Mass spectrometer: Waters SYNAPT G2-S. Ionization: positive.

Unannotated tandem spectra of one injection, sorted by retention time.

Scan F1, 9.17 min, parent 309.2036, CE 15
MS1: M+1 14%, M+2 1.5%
123.1194 100.0%
121.1004 76.8%
246.2266 71.8%
161.1154 53.9%
186.0432 53.9%
216.0849 53.9%
224.0756 53.9%
277.2793 53.9%
268.3017 48.7%
309.1991 48.7%

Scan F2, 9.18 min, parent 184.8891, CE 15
119.0605 100.0%
163.9499 80.7%
117.0699 73.3%
146.0603 70.9%
108.0686 54.8%

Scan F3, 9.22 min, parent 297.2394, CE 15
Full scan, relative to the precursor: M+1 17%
158.0371 100.0%
237.1787 94.2%
155.9769 89.8%
177.1057 81.2%
168.9793 71.0%
120.8931 66.7%
297.2422 66.7%
203.9660 65.2%
248.7947 63.8%
251.8655 62.3%

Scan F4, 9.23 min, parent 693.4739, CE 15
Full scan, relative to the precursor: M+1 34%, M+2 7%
693.4753 100.0%
163.0816 11.9%
158.9650 7.4%
417.8984 6.6%
376.7949 5.5%
676.4592 5.3%
493.2151 4.8%
506.5167 4.6%
357.0276 4.2%
642.2020 4.2%

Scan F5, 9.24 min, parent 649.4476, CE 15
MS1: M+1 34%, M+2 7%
649.4467 100.0%
221.0830 1.4%
365.0861 1.3%
369.2037 1.2%
184.8921 1.1%
408.9311 1.1%
611.7551 1.1%
536.9407 1.1%
278.2677 1.0%
361.3222 1.0%

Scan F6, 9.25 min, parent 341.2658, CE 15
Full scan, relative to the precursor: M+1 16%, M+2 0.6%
341.2647 100.0%
106.0886 32.7%
271.0628 19.3%
215.0740 16.6%
299.0771 14.8%
226.1191 12.1%
292.3534 11.7%
155.0623 10.3%
193.0507 9.9%
271.0695 9.5%

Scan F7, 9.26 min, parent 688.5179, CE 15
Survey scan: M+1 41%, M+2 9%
573.1143 100.0%
356.8847 90.9%
673.5552 74.6%
402.8654 61.8%
304.8606 60.0%
261.1734 54.5%
485.7641 54.5%
292.9116 50.9%
312.8716 50.9%
547.1031 47.3%

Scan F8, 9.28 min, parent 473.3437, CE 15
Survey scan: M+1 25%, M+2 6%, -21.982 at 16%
473.3434 100.0%
427.8258 0.7%
354.1325 0.6%

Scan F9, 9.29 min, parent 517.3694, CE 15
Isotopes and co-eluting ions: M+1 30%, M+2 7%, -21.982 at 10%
517.3710 100.0%
478.0352 3.0%
399.2883 2.9%
414.0764 2.7%
390.8218 2.5%
455.8030 2.3%
116.0000 2.2%
184.9773 2.1%
346.7901 2.1%
498.9708 2.0%

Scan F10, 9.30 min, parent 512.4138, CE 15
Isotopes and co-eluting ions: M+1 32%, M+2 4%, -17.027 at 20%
281.9153 100.0%
133.0866 93.8%
184.8877 85.4%
454.1573 85.4%
359.8141 68.7%
319.8704 66.7%
470.1898 66.7%
337.3811 58.3%
472.0759 54.2%
181.0270 50.0%

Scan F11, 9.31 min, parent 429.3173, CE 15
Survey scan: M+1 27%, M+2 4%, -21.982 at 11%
429.3178 100.0%
246.9254 1.7%
378.6858 1.2%
368.9168 1.1%
158.9632 1.0%
224.1203 0.9%
400.2788 0.9%
414.4789 0.9%
148.1138 0.9%
238.8616 0.9%

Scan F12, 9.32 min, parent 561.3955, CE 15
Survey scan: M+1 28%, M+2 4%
561.3912 100.0%
425.2846 75.4%
457.2318 62.1%
184.8877 61.8%
481.2585 51.7%
283.2804 44.3%
561.4031 41.6%
343.2243 41.4%
469.3118 41.4%
331.2024 39.9%

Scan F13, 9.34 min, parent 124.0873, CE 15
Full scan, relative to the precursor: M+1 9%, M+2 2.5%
124.0875 100.0%
119.8999 49.4%
108.9467 46.3%
108.1452 35.5%
112.9796 31.2%
109.0067 29.3%
111.9932 26.2%
112.0100 26.2%
114.9116 24.7%
105.0753 23.1%

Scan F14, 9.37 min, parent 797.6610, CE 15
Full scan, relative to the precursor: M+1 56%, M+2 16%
797.6576 100.0%
557.4549 4.5%
597.4766 3.3%
515.3683 3.1%
252.8731 3.0%
521.4429 2.8%
684.0864 2.5%
204.9485 2.5%
299.2585 2.5%
168.9982 2.4%

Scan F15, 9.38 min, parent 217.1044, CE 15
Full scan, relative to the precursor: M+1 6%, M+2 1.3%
217.1077 100.0%
176.0695 79.2%
202.1399 75.5%
202.0990 69.8%
172.1103 58.5%
127.0545 56.6%
128.0608 45.3%
168.9472 41.5%
131.0597 37.7%
145.0771 35.8%

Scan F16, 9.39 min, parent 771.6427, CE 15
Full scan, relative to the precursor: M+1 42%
771.6439 100.0%
571.4702 3.8%
517.4194 3.4%
543.4336 2.9%
259.1502 2.5%
515.4111 2.3%
575.4872 2.1%
252.8756 2.1%
135.0013 2.0%
549.4787 1.8%

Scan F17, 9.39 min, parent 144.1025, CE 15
144.1036 100.0%
132.0820 60.0%
105.9551 44.0%
129.0592 38.0%
103.9556 28.0%

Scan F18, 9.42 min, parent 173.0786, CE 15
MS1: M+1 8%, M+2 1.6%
129.0708 100.0%
107.8566 75.0%
110.9448 72.7%
135.0041 68.2%
106.8869 61.4%
104.0526 59.1%
127.9429 59.1%
147.0678 59.1%
109.0763 52.3%
117.0556 52.3%

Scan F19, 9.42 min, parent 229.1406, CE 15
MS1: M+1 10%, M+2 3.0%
149.0816 100.0%
212.0909 63.4%
148.0875 62.0%
162.0789 62.0%
107.0591 57.4%
130.0685 46.5%
211.1137 46.5%
132.0826 42.3%
174.0790 39.4%
229.1418 39.4%

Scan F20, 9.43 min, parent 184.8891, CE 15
131.0731 100.0%
182.0769 47.1%
141.9276 33.3%
119.0131 29.4%
142.0734 29.4%
173.0956 27.4%

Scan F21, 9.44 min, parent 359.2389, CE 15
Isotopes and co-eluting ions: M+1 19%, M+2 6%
359.2390 100.0%
184.8877 5.2%
262.1201 4.8%
289.0620 4.8%
233.0802 4.6%
268.2981 4.3%
104.9925 3.9%
183.0818 3.7%
274.0443 3.0%
174.0203 2.8%

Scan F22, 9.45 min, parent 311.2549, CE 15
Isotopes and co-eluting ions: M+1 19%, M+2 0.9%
311.2549 100.0%
163.0333 6.7%
229.1727 4.7%
271.0606 4.2%
162.0994 3.5%
270.1317 3.5%
271.1234 3.5%
191.0360 3.2%
236.1050 3.2%
241.1331 3.1%

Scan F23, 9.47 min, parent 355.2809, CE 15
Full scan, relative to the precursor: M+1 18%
355.2818 100.0%
184.8896 3.3%
103.0762 3.0%
288.0743 3.0%
282.8862 2.9%
225.0364 2.8%
289.8111 2.8%
319.2789 2.8%
104.0749 2.6%
317.9173 2.6%

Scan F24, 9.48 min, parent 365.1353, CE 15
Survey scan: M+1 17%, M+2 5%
365.1380 100.0%
147.1234 54.4%
297.7430 50.2%
207.2082 46.1%
240.9160 33.5%
219.2027 32.1%
312.1646 32.1%
326.8760 32.1%
112.9886 27.9%
300.1197 27.9%

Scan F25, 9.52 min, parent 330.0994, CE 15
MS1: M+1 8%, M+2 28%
193.0524 100.0%
330.1006 48.0%
193.0482 40.9%
209.0482 22.4%
228.0216 19.3%
314.0857 16.4%
245.0437 15.8%
194.0581 15.2%
194.0869 12.9%
244.0350 12.9%

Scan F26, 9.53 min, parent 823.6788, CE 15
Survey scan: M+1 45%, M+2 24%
823.6776 100.0%
602.5258 7.9%
569.4567 7.1%
349.2104 6.4%
651.5301 5.8%
521.4439 5.3%
641.9199 5.1%
735.5986 4.3%
629.3184 4.2%
544.4446 4.0%

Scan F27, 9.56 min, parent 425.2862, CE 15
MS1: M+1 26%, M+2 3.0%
425.2866 100.0%
382.8989 5.2%
366.1956 4.8%
420.7781 4.0%
212.8989 3.8%
299.8159 3.6%
121.8446 3.5%
165.1667 3.2%
177.8540 2.9%
161.9116 2.8%

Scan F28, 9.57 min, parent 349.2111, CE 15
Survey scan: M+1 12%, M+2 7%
115.0936 100.0%
154.9702 55.9%
276.9045 50.8%
166.8770 50.7%
117.0675 47.0%
251.1024 40.7%
287.0367 40.7%
168.1994 39.0%
181.0983 37.3%
295.0928 35.6%

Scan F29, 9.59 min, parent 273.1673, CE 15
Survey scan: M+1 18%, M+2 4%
273.1648 100.0%
175.0891 22.0%
228.0416 22.0%
146.0580 19.6%
260.2023 19.6%
217.1323 19.0%
194.0582 17.2%
190.0977 13.7%
137.1072 13.5%
114.0648 13.1%

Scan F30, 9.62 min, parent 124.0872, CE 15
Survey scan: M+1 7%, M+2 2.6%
124.0895 100.0%
109.6274 33.1%
101.2890 20.6%
120.2493 12.5%

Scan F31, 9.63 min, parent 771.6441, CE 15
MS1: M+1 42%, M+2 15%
771.6437 100.0%
544.4355 6.3%
495.4395 4.9%
467.4029 3.5%
109.1033 3.2%
543.4388 3.2%
524.4734 3.1%
711.4727 3.0%
578.5793 3.0%
117.0468 2.9%

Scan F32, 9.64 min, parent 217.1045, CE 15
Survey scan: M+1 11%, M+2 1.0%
170.2021 100.0%
132.0784 75.7%
147.0921 65.7%
136.0225 51.4%
189.1175 48.6%
120.0612 42.8%
188.0812 40.0%
129.0727 38.6%
179.1430 37.1%
190.8379 37.1%

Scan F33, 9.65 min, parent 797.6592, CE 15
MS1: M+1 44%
797.6578 100.0%
258.8291 5.5%
621.5787 4.8%
348.3518 4.4%
529.4200 3.6%
494.4250 2.9%
521.4539 2.9%
556.4388 2.8%
518.2001 2.8%
499.9900 2.7%

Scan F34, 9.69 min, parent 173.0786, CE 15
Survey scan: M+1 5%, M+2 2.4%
141.8460 100.0%
163.8083 98.1%
128.9613 85.8%
132.0796 71.5%
137.0955 69.5%
133.0807 67.4%
106.0822 61.3%
161.0148 57.2%
117.0604 53.1%
127.0522 51.1%

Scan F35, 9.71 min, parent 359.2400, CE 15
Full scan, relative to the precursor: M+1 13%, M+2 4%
359.2402 100.0%
237.9840 13.2%
118.0543 7.0%
322.2484 5.4%
132.0837 4.8%
307.9586 3.3%
175.9857 3.2%
273.0704 3.2%
285.0409 3.2%
263.2787 2.6%

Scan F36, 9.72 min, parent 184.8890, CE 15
133.1009 100.0%
142.0621 84.6%
131.0617 81.5%
146.0757 81.5%
117.0581 73.0%
158.0972 70.4%
173.0858 58.9%
147.0907 55.6%

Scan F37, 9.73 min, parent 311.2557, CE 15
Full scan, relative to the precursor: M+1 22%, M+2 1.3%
311.2583 100.0%
149.0276 40.2%
104.0497 32.9%
271.1595 31.7%
143.0747 30.5%
149.1912 29.3%
184.8827 27.6%
228.0207 24.4%
271.0625 24.4%
119.0764 23.2%

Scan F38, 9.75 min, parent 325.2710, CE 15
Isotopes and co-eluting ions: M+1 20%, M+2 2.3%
325.2697 100.0%
180.8479 36.5%
258.0775 35.8%
143.0867 35.1%
129.9023 30.7%
224.7842 27.7%
320.0099 27.7%
323.1391 27.7%
156.1000 21.6%
226.1358 20.9%

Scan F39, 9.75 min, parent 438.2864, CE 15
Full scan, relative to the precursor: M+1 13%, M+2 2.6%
438.2838 100.0%
129.9497 94.0%
133.1045 68.0%
207.1027 60.0%
301.8147 58.0%
189.1618 56.0%
232.9670 55.8%
184.8889 52.0%
281.1638 46.0%
150.9802 44.0%

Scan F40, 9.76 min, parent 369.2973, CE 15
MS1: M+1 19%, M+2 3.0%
369.2997 100.0%
161.1336 28.6%
324.3384 19.3%
173.0798 18.2%
147.1177 16.1%
212.1218 15.6%
242.1935 14.6%
248.9917 14.1%
255.2129 13.0%
314.1566 12.5%

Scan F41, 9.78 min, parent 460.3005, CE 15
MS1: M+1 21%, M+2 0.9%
105.0735 100.0%
406.3564 68.2%
353.1547 56.8%
182.0351 54.5%
342.8444 54.5%
395.2746 50.0%
122.9852 47.7%
242.9285 43.2%
414.2564 43.2%
322.8065 38.6%

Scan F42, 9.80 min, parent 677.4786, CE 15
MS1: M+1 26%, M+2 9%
677.4780 100.0%
590.1764 3.2%
601.3313 2.0%
641.9429 2.0%
482.7241 1.9%
485.2891 1.8%
524.1235 1.7%
646.4243 1.7%
259.0165 1.7%
575.0907 1.5%

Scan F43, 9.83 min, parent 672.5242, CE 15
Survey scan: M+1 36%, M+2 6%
398.2943 100.0%
410.8317 93.0%
537.2332 68.4%
560.4723 59.6%
369.3539 52.6%
217.0370 50.9%
280.0997 50.9%
354.8615 47.4%
590.4099 45.6%
177.1084 43.9%

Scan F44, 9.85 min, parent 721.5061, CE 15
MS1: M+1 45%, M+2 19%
589.2464 100.0%
716.1797 78.8%
721.5112 59.1%
675.4198 56.1%
284.1376 48.5%
686.7250 48.5%
593.5953 43.9%
692.4633 42.4%
705.7253 40.9%
184.1546 34.8%

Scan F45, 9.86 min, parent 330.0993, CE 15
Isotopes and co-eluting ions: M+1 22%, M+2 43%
193.0529 100.0%
245.0482 48.8%
330.0973 42.3%
273.0591 42.0%
257.0493 31.1%
228.0198 28.1%
271.0602 26.3%
257.0328 21.7%
240.2626 16.4%
247.0430 16.4%

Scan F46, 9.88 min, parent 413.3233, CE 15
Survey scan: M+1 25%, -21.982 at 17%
413.3227 100.0%
331.9228 1.6%
178.1239 1.3%
210.9347 1.3%
280.2876 1.2%
365.4416 1.2%
213.7953 1.1%
317.2556 1.1%
315.1763 1.1%
341.8576 1.0%

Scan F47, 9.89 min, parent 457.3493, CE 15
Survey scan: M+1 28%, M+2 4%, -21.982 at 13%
457.3487 100.0%
184.8880 8.1%
182.8180 3.7%
307.9241 3.2%
163.1488 2.5%
264.0522 2.5%
435.5048 2.2%
405.2443 2.2%
323.3637 2.1%
432.2288 2.1%

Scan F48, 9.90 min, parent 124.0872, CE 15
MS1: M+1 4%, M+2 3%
123.0903 100.0%
124.0876 60.4%

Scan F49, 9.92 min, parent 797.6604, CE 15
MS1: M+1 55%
797.6620 100.0%
521.4504 4.1%
569.4542 2.9%
493.4164 2.4%
560.4501 2.3%
518.4271 2.2%
598.0899 2.2%
549.4744 2.0%
700.0182 2.0%
544.4467 2.0%

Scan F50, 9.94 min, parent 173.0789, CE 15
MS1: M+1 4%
159.0862 100.0%
107.9506 86.7%
158.0961 70.0%
128.0494 68.3%
162.7935 60.0%
145.1341 56.5%
120.0415 46.7%
113.0960 45.0%
120.0800 45.0%
107.9634 41.7%

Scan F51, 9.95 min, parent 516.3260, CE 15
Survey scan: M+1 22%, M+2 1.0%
516.3229 100.0%
283.0501 8.7%
437.7173 6.5%
393.2759 6.2%
449.2438 5.8%
134.1038 5.2%
454.3705 5.2%
244.8460 4.8%
288.9828 4.8%
292.2292 4.8%

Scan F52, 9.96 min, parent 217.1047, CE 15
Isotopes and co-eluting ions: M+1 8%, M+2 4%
134.0966 100.0%
146.0958 60.4%
105.0431 51.2%
191.1300 51.2%
158.0998 44.2%
203.0882 44.2%
156.1750 41.9%
188.1472 39.5%
145.0868 39.1%
162.1019 34.9%

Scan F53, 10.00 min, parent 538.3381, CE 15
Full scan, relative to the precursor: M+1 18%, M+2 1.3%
283.0518 100.0%
248.9916 80.8%
538.3372 80.8%
202.1291 69.2%
469.1702 69.2%
184.8901 61.5%
499.2879 61.5%
392.4671 57.7%
500.3608 57.7%
500.3887 53.9%

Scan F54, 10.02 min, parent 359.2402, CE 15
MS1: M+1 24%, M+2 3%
359.2402 100.0%
313.1979 11.8%
161.0205 10.1%
200.8340 9.7%
323.7712 6.8%
271.8941 6.6%
196.7818 6.4%
304.1961 6.4%
167.0927 6.2%
306.1551 6.2%

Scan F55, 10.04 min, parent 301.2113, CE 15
243.1198 100.0%
148.1104 61.5%
234.0803 48.7%
237.8450 48.7%
199.0940 46.1%
244.1725 41.0%
280.8187 41.0%
241.1072 38.5%
249.9242 38.5%
256.9635 38.5%

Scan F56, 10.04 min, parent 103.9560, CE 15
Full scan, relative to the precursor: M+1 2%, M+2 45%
100.7996 100.0%

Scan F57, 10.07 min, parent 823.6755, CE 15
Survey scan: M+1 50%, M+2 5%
823.6742 100.0%
690.7507 8.0%
604.7656 6.2%
503.7877 5.9%
516.8652 5.9%
807.2765 5.9%
458.8039 5.6%
493.9558 5.5%
761.3955 5.4%
132.9581 5.1%

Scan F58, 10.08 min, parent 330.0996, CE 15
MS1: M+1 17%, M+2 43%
330.1018 100.0%
245.0493 87.7%
193.0475 79.1%
193.0535 78.1%
257.0462 68.3%
247.0535 64.5%
312.0865 61.6%
200.0265 54.9%
228.0247 45.5%
194.0519 41.0%

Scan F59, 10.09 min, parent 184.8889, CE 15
158.0941 100.0%
119.0241 75.8%
143.0698 57.6%
146.0825 51.5%
173.0845 51.5%
139.0113 42.4%

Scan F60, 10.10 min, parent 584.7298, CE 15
459.3436 100.0%
289.0924 83.3%
344.8933 83.3%
456.4211 72.2%
200.8612 69.5%
217.0831 63.9%
408.1716 63.9%
342.2996 61.1%
343.8940 61.1%
371.3221 61.1%
